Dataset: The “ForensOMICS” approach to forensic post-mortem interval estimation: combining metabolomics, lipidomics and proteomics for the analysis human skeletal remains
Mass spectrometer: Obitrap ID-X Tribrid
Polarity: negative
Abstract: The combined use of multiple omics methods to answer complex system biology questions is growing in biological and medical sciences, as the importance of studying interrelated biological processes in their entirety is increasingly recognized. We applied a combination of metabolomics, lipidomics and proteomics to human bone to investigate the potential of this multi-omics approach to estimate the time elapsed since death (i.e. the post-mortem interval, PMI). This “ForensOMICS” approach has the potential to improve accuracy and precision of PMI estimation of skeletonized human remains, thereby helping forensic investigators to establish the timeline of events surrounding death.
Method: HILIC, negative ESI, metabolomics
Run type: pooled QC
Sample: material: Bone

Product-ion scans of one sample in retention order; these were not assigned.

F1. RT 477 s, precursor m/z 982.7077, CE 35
{"peakList": [[108.019, 53], [117.928, 57], [119.008, 51], [123.891, 59], [124.959, 60], [173.166, 87], [223.935, 91], [229.065, 72], [452.715, 82], [721.201, 87], [731.426, 90], [791.990, 88], [820.610, 98], [869.258, 94], [942.761, 100]]}

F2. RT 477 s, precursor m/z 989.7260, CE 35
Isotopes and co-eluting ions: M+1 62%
{"peakList": [[109.091, 4], [112.985, 7], [119.016, 6], [129.065, 6], [135.103, 6], [192.972, 7], [255.749, 7], [263.906, 7], [281.247, 100], [291.194, 7], [293.211, 44], [295.227, 14], [307.192, 8], [309.205, 15], [421.310, 8], [498.002, 8], [711.891, 8]]}

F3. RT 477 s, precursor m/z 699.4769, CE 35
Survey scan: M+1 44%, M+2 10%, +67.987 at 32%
{"peakList": [[82.089, 10], [112.986, 70], [122.075, 12], [198.912, 10], [281.249, 100], [299.258, 14], [361.882, 11], [427.953, 12], [563.503, 25], [587.799, 12], [631.494, 91], [683.983, 12]]}

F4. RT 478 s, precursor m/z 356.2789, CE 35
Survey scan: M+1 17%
{"peakList": [[62.094, 8], [91.939, 10], [111.954, 9], [356.279, 100]]}

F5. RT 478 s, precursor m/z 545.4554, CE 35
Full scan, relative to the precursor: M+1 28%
{"peakList": [[198.085, 9], [211.063, 11], [230.062, 8], [256.885, 8], [481.299, 22], [487.414, 19], [499.309, 20], [533.355, 9], [545.456, 100]]}

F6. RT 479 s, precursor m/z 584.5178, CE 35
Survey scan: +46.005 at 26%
{"peakList": [[74.993, 19], [101.962, 26], [150.008, 22], [217.967, 23], [255.232, 36], [256.236, 38], [323.743, 21], [468.312, 28], [538.491, 100]]}

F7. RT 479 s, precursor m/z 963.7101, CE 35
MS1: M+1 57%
{"peakList": [[112.985, 22], [175.226, 21], [177.858, 24], [209.118, 24], [220.058, 23], [255.231, 100], [293.211, 65], [300.874, 30], [376.193, 27], [429.106, 24], [459.964, 22], [533.449, 24], [612.739, 29]]}

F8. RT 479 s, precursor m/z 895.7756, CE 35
{"peakList": [[95.015, 10], [101.056, 11], [109.961, 15], [114.129, 13], [117.994, 14], [126.014, 15], [127.950, 14], [195.237, 18], [199.829, 16], [281.247, 100], [498.110, 20], [511.337, 20], [563.501, 72], [647.168, 19], [746.295, 24]]}

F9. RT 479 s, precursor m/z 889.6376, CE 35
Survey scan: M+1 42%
{"peakList": [[106.878, 64], [107.961, 51], [142.818, 54], [206.786, 93], [290.356, 84], [659.089, 100]]}

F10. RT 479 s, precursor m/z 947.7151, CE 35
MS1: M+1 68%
{"peakList": [[100.898, 51], [108.926, 58], [124.114, 59], [145.866, 77], [201.984, 92], [238.875, 80], [279.167, 92], [280.070, 79], [291.157, 83], [296.851, 82], [304.907, 89], [857.276, 100]]}

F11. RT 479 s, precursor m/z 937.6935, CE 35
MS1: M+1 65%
{"peakList": [[102.080, 49], [106.874, 51], [127.048, 67], [130.824, 70], [180.145, 80], [266.301, 84], [275.947, 86], [563.320, 100], [573.003, 90], [690.306, 89]]}

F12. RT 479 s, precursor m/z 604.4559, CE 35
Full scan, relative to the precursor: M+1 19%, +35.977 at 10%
{"peakList": [[79.021, 3], [104.903, 4], [196.212, 3], [240.792, 3], [269.023, 4], [347.104, 3], [356.279, 100], [445.323, 4], [468.910, 3], [568.214, 4]]}

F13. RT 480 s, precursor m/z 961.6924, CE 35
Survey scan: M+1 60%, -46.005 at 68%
{"peakList": [[96.919, 30], [98.089, 27], [115.076, 54], [153.185, 39], [191.186, 60], [228.739, 43], [240.725, 55], [274.847, 50], [281.247, 100], [382.069, 68], [428.891, 59], [525.377, 58], [641.510, 59], [728.399, 59]]}

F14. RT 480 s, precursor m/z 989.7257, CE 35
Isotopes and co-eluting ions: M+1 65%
{"peakList": [[98.882, 4], [110.855, 4], [110.878, 5], [112.985, 5], [116.922, 4], [142.039, 5], [276.961, 6], [281.247, 100], [291.194, 12], [293.211, 58], [295.226, 21], [304.892, 7], [309.204, 8], [596.978, 7], [973.834, 7]]}

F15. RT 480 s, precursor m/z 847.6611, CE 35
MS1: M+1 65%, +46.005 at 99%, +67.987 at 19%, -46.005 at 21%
{"peakList": [[92.869, 12], [101.873, 14], [122.106, 17], [144.174, 16], [219.009, 20], [225.112, 23], [247.930, 21], [281.247, 35], [286.249, 24], [312.774, 23], [375.347, 23], [413.907, 26], [787.630, 87], [815.008, 24], [847.664, 100]]}

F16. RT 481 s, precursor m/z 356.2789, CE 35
{"peakList": [[193.050, 21], [230.021, 19], [296.902, 18], [330.673, 21], [356.279, 100]]}

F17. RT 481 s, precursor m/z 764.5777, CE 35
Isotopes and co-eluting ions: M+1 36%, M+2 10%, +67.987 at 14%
{"peakList": [[106.874, 43], [114.014, 50], [121.014, 59], [159.842, 64], [621.545, 100], [635.260, 93], [707.563, 85]]}

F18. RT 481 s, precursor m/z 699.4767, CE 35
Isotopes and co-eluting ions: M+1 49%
{"peakList": [[99.009, 64], [115.921, 100], [158.975, 91], [230.242, 54], [262.109, 49], [281.250, 62], [285.258, 48], [353.185, 52], [365.143, 59], [453.004, 47]]}

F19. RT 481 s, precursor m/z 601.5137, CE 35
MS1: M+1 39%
{"peakList": [[158.898, 76], [321.981, 87], [324.989, 82], [336.385, 79], [383.001, 85], [507.595, 80], [555.322, 100], [570.091, 79]]}

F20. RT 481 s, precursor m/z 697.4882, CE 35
{"peakList": [[100.934, 74], [115.921, 49], [158.976, 100], [218.110, 12], [430.009, 10], [455.869, 12], [581.933, 12], [595.603, 10]]}

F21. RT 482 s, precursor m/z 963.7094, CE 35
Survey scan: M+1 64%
{"peakList": [[118.036, 9], [125.920, 8], [128.986, 8], [148.896, 11], [237.936, 12], [255.232, 100], [281.247, 15], [293.211, 57], [295.226, 20], [398.949, 13], [429.009, 12], [459.753, 12], [481.949, 13], [522.491, 13], [661.137, 13], [786.973, 13], [942.649, 13]]}

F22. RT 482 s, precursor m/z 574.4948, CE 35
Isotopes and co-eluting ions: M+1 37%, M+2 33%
{"peakList": [[100.994, 70], [171.145, 61], [214.990, 80], [304.682, 65], [360.258, 69], [499.732, 81], [499.773, 100]]}

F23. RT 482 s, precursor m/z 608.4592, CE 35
{"peakList": [[103.091, 16], [147.865, 13], [248.880, 13], [306.277, 14], [355.669, 12], [514.497, 20], [562.520, 100]]}

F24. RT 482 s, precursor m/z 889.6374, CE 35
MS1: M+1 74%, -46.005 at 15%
{"peakList": [[109.061, 45], [109.133, 45], [120.033, 53], [124.054, 60], [160.187, 60], [175.860, 67], [255.231, 86], [410.826, 80], [416.497, 88], [545.344, 100]]}

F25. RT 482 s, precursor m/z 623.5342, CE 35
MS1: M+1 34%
{"peakList": [[84.008, 80], [117.149, 28], [264.770, 28], [446.411, 30], [451.318, 30], [515.773, 33], [531.440, 76], [538.518, 100]]}

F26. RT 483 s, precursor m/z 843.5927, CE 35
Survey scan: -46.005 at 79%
{"peakList": [[97.943, 8], [107.854, 7], [115.883, 8], [117.040, 8], [138.100, 11], [141.090, 11], [151.831, 13], [156.800, 9], [159.184, 9], [202.174, 11], [208.835, 11], [217.877, 11], [227.266, 12], [229.230, 11], [238.782, 11], [242.845, 12], [245.173, 13], [256.283, 13], [280.931, 16], [281.247, 45], [295.262, 100], [295.972, 12], [297.344, 13], [329.730, 14], [339.672, 14], [348.787, 12], [784.583, 100], [825.919, 16]]}

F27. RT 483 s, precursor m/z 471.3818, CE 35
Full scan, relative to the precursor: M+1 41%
{"peakList": [[74.892, 6], [122.144, 5], [139.006, 21], [201.091, 8], [245.886, 5], [288.012, 5], [289.799, 5], [471.382, 100]]}

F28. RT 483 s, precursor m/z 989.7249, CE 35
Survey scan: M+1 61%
{"peakList": [[112.985, 5], [124.019, 5], [132.842, 6], [139.112, 6], [153.005, 7], [157.152, 6], [242.722, 9], [264.847, 8], [271.034, 7], [281.247, 100], [291.195, 16], [293.211, 46], [295.226, 27], [309.204, 14], [351.913, 9], [353.122, 8]]}

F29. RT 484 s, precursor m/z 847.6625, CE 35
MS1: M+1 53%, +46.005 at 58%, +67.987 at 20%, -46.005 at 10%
{"peakList": [[102.940, 9], [110.950, 9], [130.997, 11], [159.001, 12], [181.122, 24], [189.153, 13], [225.112, 25], [281.247, 41], [283.263, 39], [302.051, 14], [801.621, 27], [820.525, 15], [847.664, 100]]}

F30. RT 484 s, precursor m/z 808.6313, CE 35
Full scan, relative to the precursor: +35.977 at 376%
{"peakList": [[112.981, 44], [115.851, 56], [132.119, 56], [142.103, 67], [162.867, 57], [169.145, 57], [411.712, 63], [435.207, 76], [619.748, 81], [764.606, 100], [796.375, 71], [800.417, 74]]}

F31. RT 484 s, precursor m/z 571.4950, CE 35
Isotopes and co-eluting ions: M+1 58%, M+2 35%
{"peakList": [[92.998, 35], [96.025, 42], [156.913, 36], [254.966, 39], [304.913, 37], [391.232, 39], [393.233, 98], [398.327, 51], [408.369, 39], [464.468, 44], [525.329, 100], [571.500, 50]]}

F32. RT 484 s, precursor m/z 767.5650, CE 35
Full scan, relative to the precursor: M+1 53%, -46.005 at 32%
{"peakList": [[98.077, 24], [110.966, 36], [133.970, 44], [151.828, 40], [162.127, 47], [229.139, 46], [229.783, 58], [232.113, 54], [253.752, 57], [285.072, 47], [300.789, 41], [307.684, 45], [311.941, 47], [384.405, 57], [629.526, 61], [630.521, 53], [655.951, 56], [721.568, 100]]}

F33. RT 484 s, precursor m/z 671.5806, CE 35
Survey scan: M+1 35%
{"peakList": [[81.086, 81], [82.075, 79], [291.078, 100], [315.164, 91]]}

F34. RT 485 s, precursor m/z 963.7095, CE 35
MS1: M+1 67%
{"peakList": [[103.858, 12], [105.953, 16], [108.864, 15], [115.013, 14], [201.000, 23], [255.232, 100], [281.247, 38], [289.243, 21], [293.210, 51], [295.227, 24], [320.656, 25], [420.651, 23], [502.734, 27], [575.901, 31], [597.942, 23], [789.836, 26], [812.335, 25], [871.420, 23]]}

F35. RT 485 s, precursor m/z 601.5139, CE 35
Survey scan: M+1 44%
{"peakList": [[88.091, 94], [91.052, 77], [109.987, 91], [114.951, 78], [122.132, 100], [137.054, 81], [289.360, 85], [395.361, 86], [398.218, 100], [510.230, 87], [544.945, 91], [594.408, 95]]}

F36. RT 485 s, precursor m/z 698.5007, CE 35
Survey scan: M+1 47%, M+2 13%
{"peakList": [[100.934, 86], [113.006, 4], [115.921, 45], [158.976, 100], [173.008, 4], [235.066, 4], [325.086, 5], [330.113, 5], [339.102, 4], [460.967, 5], [535.756, 5]]}

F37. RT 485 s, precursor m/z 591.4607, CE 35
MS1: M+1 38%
{"peakList": [[151.167, 97], [301.768, 80], [332.968, 85], [453.312, 86], [463.562, 93], [467.539, 97], [554.423, 100]]}

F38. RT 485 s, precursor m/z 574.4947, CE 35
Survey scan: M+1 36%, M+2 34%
{"peakList": [[78.882, 93], [88.922, 89], [115.914, 92], [119.953, 85], [209.060, 81], [221.111, 100], [270.062, 87], [408.006, 97]]}

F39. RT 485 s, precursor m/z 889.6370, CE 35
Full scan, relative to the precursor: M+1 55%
{"peakList": [[123.057, 57], [142.065, 59], [149.901, 77], [153.881, 74], [187.004, 86], [201.133, 100], [298.850, 86], [360.379, 75], [566.422, 90], [653.210, 89], [709.904, 97]]}

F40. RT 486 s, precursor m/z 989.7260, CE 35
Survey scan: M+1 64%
{"peakList": [[127.120, 7], [170.129, 10], [255.066, 9], [280.066, 10], [281.247, 100], [293.211, 34], [295.227, 19], [461.036, 11], [573.365, 11], [785.786, 12]]}
